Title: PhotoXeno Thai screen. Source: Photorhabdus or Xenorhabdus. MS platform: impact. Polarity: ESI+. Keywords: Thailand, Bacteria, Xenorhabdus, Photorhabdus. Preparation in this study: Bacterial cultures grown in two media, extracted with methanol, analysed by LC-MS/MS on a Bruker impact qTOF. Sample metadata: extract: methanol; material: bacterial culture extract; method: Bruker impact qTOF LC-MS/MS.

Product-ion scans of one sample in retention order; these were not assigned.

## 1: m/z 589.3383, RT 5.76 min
[385.2450:16,379.7357:18,379.2321:45,378.7292:84,327.2000:13,309.1783:9,287.1481:10,283.1759:18,243.1228:9,239.1480:12,221.1386:10,195.1230:10,178.1155:9,177.1126:49,155.0693:11,133.0850:100,131.0699:12,111.0436:9]

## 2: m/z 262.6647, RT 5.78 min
[261.1596:100,259.1451:40,233.1284:41,220.0887:37,217.0967:18,216.1016:29,215.1519:18,192.0913:14,183.1140:29,159.0927:19,149.0708:57,130.0650:37,123.0536:15,120.0807:18,119.0849:20,115.0852:15,107.0483:15,98.0587:21]

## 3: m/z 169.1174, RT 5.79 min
[167.1068:13,154.0936:21,153.0905:100,151.0612:11,150.0545:13,139.0753:7,135.0789:5,125.0583:4,113.0589:8,112.0482:6,111.0790:26,111.0434:37,108.0881:5,107.0844:27,105.0679:19,105.0436:8,97.0637:4,97.0276:7]

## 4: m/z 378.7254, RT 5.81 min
[378.7293:100,348.7134:1,300.2035:3,286.6934:2,286.1916:10,285.6896:32,256.1660:2,233.1634:2,229.1477:16,220.1425:6,205.0968:3,195.1492:2,188.0707:7,170.0925:2,159.0919:5,142.0864:1,115.0859:1,112.0862:2]

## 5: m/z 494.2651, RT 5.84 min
[494.2696:100,492.7585:2,483.2788:4,477.2592:2,468.7740:3,404.7556:3,404.2538:6,379.2433:3,356.2893:3,355.7863:9,233.1290:3,232.1291:3,210.1170:3,188.1043:3,177.1121:5,166.0898:4,144.0765:4,133.0856:8]

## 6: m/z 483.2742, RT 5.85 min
[442.2683:22,441.7681:34,433.7567:28,433.2565:89,427.2564:23,405.7636:60,405.2608:97,379.2461:23,309.1791:29,232.1278:20,188.1029:41,177.1114:48,166.0900:68,156.1012:27,144.0763:73,133.0853:100,132.1015:34,128.1065:21]

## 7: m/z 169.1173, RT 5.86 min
[167.1064:16,154.0949:7,153.0901:100,141.0481:9,140.0452:23,139.0749:8,139.0384:23,135.0811:7,127.1102:12,123.0810:7,119.0592:7,113.0579:18,111.0803:22,111.0434:36,107.0838:22,107.0477:10,105.0692:22,95.0461:11]

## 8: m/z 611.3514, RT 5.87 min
[469.7874:23,469.2831:37,459.7706:45,433.2543:39,414.2670:32,413.2754:24,405.7632:38,405.2590:39,399.2610:37,397.2444:47,379.2452:44,325.1529:50,312.1566:43,310.2109:22,211.1467:29,177.1120:34,133.0852:100,102.0540:27]

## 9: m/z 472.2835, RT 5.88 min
[470.7830:22,470.2866:23,470.2645:25,469.7879:68,469.2852:68,468.7717:19,459.7664:20,456.2479:48,452.2656:22,437.7550:33,413.2778:49,405.2638:32,398.2545:25,379.7470:42,379.2455:100,188.0688:25,177.1125:30,133.0858:50]

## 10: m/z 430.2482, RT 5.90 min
[430.2523:100,413.7773:1,413.2768:17,397.7467:1,397.2457:2,338.2137:2,337.7143:6,337.2123:19,320.2374:3,281.1718:3,279.1700:1,273.1376:3,256.1114:1,253.1661:2,205.0971:3,188.0708:5,159.0916:3,120.0470:1]

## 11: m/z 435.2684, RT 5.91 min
[431.7547:13,431.2540:21,414.2791:13,413.7782:50,413.2765:100,320.7388:7,320.2371:21,279.1700:7,188.0705:6,143.1171:4]

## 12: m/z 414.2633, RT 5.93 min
[414.2664:100,412.7502:3,412.2511:5,397.2455:7,340.2587:6,321.7278:6,321.2267:21,213.1615:3,205.0977:3,188.0709:6,159.0914:5,157.0645:8,149.0237:3,147.0800:3,142.0849:6,118.0674:6,114.0901:4,100.1109:15]

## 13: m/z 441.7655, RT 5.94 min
[423.2566:14,422.7566:40,422.2549:92,405.2614:4,399.2561:11,398.7548:43,398.2532:100,389.7393:4,368.7290:5,329.2156:9,326.2436:11,305.7147:8,305.2133:25,213.1596:5,205.0971:4,188.0703:7,159.0921:5,150.0907:6]

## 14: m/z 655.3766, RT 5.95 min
[454.3470:10,453.3432:47,444.2495:15,439.3299:9,431.2542:13,430.7545:50,430.2531:100,422.2550:17,413.2783:11,405.2627:8,398.2528:10,379.2445:8,341.2629:8,340.2596:53,326.2455:13,221.1392:8,177.1120:30,133.0854:72]

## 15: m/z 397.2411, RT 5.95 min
[393.2369:17,357.2964:11,343.2813:24,341.2643:13,340.2601:50,327.2476:13,326.2442:39,227.1758:30,213.1596:35,199.1801:33,188.0708:11,185.1654:37,156.1017:20,142.0858:100,128.1068:18,114.0904:78,101.1145:10,100.1109:100]

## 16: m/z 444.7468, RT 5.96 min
[444.7523:6,442.3500:6,423.2570:16,422.7566:46,422.2553:83,399.2558:10,398.7544:46,398.2533:100,329.2150:8,327.2471:10,326.2442:35,305.7151:7,305.2133:20,213.1597:15,188.0707:7,185.1649:11,159.0915:6,142.0855:7]

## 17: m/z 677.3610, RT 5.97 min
[677.3651:28,415.2527:5,405.2600:5,371.2280:6,331.1755:6,327.2014:7,283.1751:9,239.1490:9,221.1385:11,177.1123:37,175.0965:5,155.0698:6,137.0587:5,134.0891:7,133.0852:100,131.0701:8,113.0588:5,111.0436:4]

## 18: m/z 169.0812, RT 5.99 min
[127.0378:26,126.0305:100,123.0787:5,113.0223:5,109.0273:5,105.0691:19,103.0535:5,98.0353:17,95.0844:9]

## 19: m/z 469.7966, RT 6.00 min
[469.7985:6,461.7902:6,461.2879:9,406.2647:10,405.7628:42,405.2612:100,379.2455:5,312.2219:10,217.1060:4,177.1124:6,133.0853:21]

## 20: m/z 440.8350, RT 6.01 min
[422.7563:20,422.2550:45,421.2857:10,420.7854:30,420.2842:62,405.2624:15,398.7548:23,398.2539:56,327.2460:34,326.2439:100,305.2139:15,213.1598:31,190.0527:10,188.0704:11,185.1646:21,159.0912:12,142.0863:18,114.0906:11]

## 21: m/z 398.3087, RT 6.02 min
[398.3124:29,390.7490:17,343.2819:23,340.2603:39,326.2444:51,306.7230:16,306.2215:51,227.1754:26,213.1599:34,199.1807:24,188.0707:28,185.1647:32,159.0913:18,156.1013:17,142.0857:100,134.0806:22,114.0904:87,100.1112:54]

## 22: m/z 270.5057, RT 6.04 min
[268.1187:22,267.1726:20,251.1763:28,241.1755:22,228.1819:41,227.1060:79,222.1120:100,211.1540:27,188.0698:93,170.0607:29,159.0921:51,154.0957:20,149.1261:30,149.0581:20,135.0907:88,130.0642:43,117.0688:21,112.0859:31]

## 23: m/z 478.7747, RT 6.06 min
[478.7776:9,477.2739:100,476.2834:6,475.7826:8,461.2818:5,460.7819:8,460.2801:15,406.2641:5,405.7624:18,405.2613:34,384.2361:8,349.2148:6,348.7133:7,195.1223:4,177.1119:17,159.0918:6,133.0853:49,102.0664:4]

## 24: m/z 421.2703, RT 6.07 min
[421.2740:100,404.2535:1,329.2374:1,328.7363:6,328.2344:18,305.2320:1,272.1937:2,255.1814:2,253.1660:1,238.1550:1,210.1601:1,205.0975:2,188.0707:3,159.0916:3,126.1019:1,102.0901:1]

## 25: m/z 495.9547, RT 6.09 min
[495.9587:13,492.3403:11,491.8386:7,459.2800:6,415.2525:7,379.2452:6,371.2285:9,327.2013:7,283.1747:6,239.1493:10,221.1382:11,195.1229:11,177.1123:43,175.0964:7,155.0990:7,134.0893:7,133.0854:100,113.0585:8]

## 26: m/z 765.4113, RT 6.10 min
[765.4158:100,763.4357:4,762.9320:4,762.4070:3,754.4236:4,481.2630:2,405.2559:2,404.7545:9,404.2529:21,243.1225:2,221.1386:3,177.1122:16,175.0964:3,155.0700:3,134.0888:3,133.0855:39,131.0699:3,113.0585:2]

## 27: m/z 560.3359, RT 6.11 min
[422.2769:7,421.7756:26,421.2742:42,405.2566:17,404.7541:48,404.2538:100,326.2435:8,311.2147:6,243.1498:4,221.1387:11,199.1259:6,177.1117:20,155.0989:8,133.0849:39,124.0800:6,102.0662:7]

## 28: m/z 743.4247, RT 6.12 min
[463.2540:5,405.2529:5,404.7543:19,404.2542:30,375.2010:5,371.2273:8,331.1774:8,327.2019:7,287.1508:5,283.1757:7,265.1645:7,239.1488:5,221.1389:10,178.1160:7,177.1124:45,175.0967:7,133.0854:100,131.0696:8]

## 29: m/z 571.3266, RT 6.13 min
[405.2565:13,404.7551:42,404.2534:100,340.2591:4,311.2130:7,133.0855:4]

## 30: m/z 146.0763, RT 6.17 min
[131.0483:15,105.0437:12,104.0568:8,103.0529:100,102.0453:6,95.0475:5]
